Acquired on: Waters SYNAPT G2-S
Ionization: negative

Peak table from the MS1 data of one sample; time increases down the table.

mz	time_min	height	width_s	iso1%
442.225	7.59	1.3e3	4	-
494.293	7.59	1.3e3	9	-
690.330	7.60	6.6e3	5	45
397.221	7.60	6.4e3	6	27
1011.615	7.60	5.5e3	4	-
637.296	7.60	2.8e3	6	-
555.326	7.60	2.6e3	5	-
355.118	7.60	2.5e3	3	-
425.305	7.60	2.0e3	7	-
650.370	7.60	1.9e3	4	-
889.505	7.60	1.2e3	4	-
465.208	7.60	1.1e3	12	-
553.334	7.60	1.1e3	5	-
491.330	7.60	1.0e3	13	-
497.256	7.62	6.3e3	5	-
435.204	7.62	4.6e3	8	25
505.314	7.62	2.7e3	6	28
931.587	7.62	2.5e3	4	-
623.375	7.62	2.1e3	5	34
340.159	7.62	1.8e3	4	-
413.218	7.62	1.2e3	4	-
459.167	7.62	1.1e3	36	-
601.254	7.62	1.1e3	5	-
474.293	7.62	1.0e3	12	-
613.219	7.62	9.4e2	12	-
522.253	7.64	4.8e3	8	41
543.298	7.64	3.5e3	5	-
759.500	7.64	3.4e3	4	-
543.255	7.64	3.3e3	11	28
471.274	7.64	2.2e3	5	-
579.348	7.64	1.9e3	5	38
359.150	7.64	1.7e3	4	-
437.180	7.64	1.4e3	4	-
440.212	7.64	1.3e3	8	-
430.226	7.64	9.9e2	17	-
402.230	7.64	9.5e2	13	-
505.351	7.66	7.8e3	4	31
511.272	7.66	5.0e3	9	-
477.118	7.66	4.4e3	3	-
653.250	7.66	3.1e3	7	-
465.241	7.66	2.9e3	8	-
727.237	7.66	2.7e3	4	-
446.222	7.66	2.5e3	3	-
905.533	7.66	2.4e3	6	-
447.133	7.66	2.3e3	4	-
394.195	7.66	1.9e3	47	-
683.259	7.66	1.9e3	4	-
472.279	7.66	1.8e3	6	-
1087.563	7.66	1.6e3	4	-
492.299	7.66	1.1e3	14	-
211.134	7.67	9.6e3	5	-
405.264	7.67	7.4e3	10	-
443.315	7.67	6.4e3	3	-
359.189	7.67	4.5e3	9	22
533.311	7.67	4.1e3	6	40
917.573	7.67	3.9e3	4	61
401.233	7.67	3.7e3	5	-
503.262	7.67	3.6e3	6	41
524.303	7.67	3.2e3	5	-
811.532	7.67	1.8e3	6	-
470.227	7.67	1.7e3	14	-
450.254	7.67	1.4e3	16	-
553.319	7.67	1.3e3	13	-
647.341	7.67	1.3e3	4	-
353.195	7.67	1.2e3	25	-
561.268	7.67	1.1e3	8	-
381.170	7.67	1.0e3	8	-
813.461	7.69	8.6e3	5	-
325.156	7.69	1.5e3	7	-
331.190	7.69	1.1e3	22	-
553.265	7.69	9.9e2	6	-
651.409	7.69	9.9e2	7	-
671.337	7.69	9.7e2	9	-
594.240	7.72	5.6e3	9	39
417.193	7.72	2.9e3	18	30
269.140	7.72	2.9e3	4	-
399.184	7.72	2.8e3	7	-
355.119	7.72	2.2e3	5	-
506.294	7.72	2.0e3	5	-
512.272	7.72	2.0e3	10	-
551.304	7.72	1.6e3	5	-
420.239	7.72	1.3e3	7	-
313.035	7.72	1.1e3	9	-
287.092	7.74	6.4e3	5	-
514.287	7.74	5.5e3	13	-
496.272	7.74	5.4e3	12	33
450.231	7.74	3.3e3	6	-
361.201	7.74	3.2e3	7	-
539.268	7.74	3.2e3	9	-
536.303	7.74	3.2e3	6	35
455.279	7.74	3.2e3	6	-
488.273	7.74	2.9e3	6	-
323.153	7.74	2.3e3	3	-
571.288	7.74	1.8e3	7	-
341.179	7.74	1.7e3	7	-
423.184	7.74	1.5e3	13	-
386.201	7.74	1.1e3	8	-
367.212	7.75	6.4e3	55	26
480.240	7.75	2.9e3	8	-
398.201	7.75	2.5e3	4	-
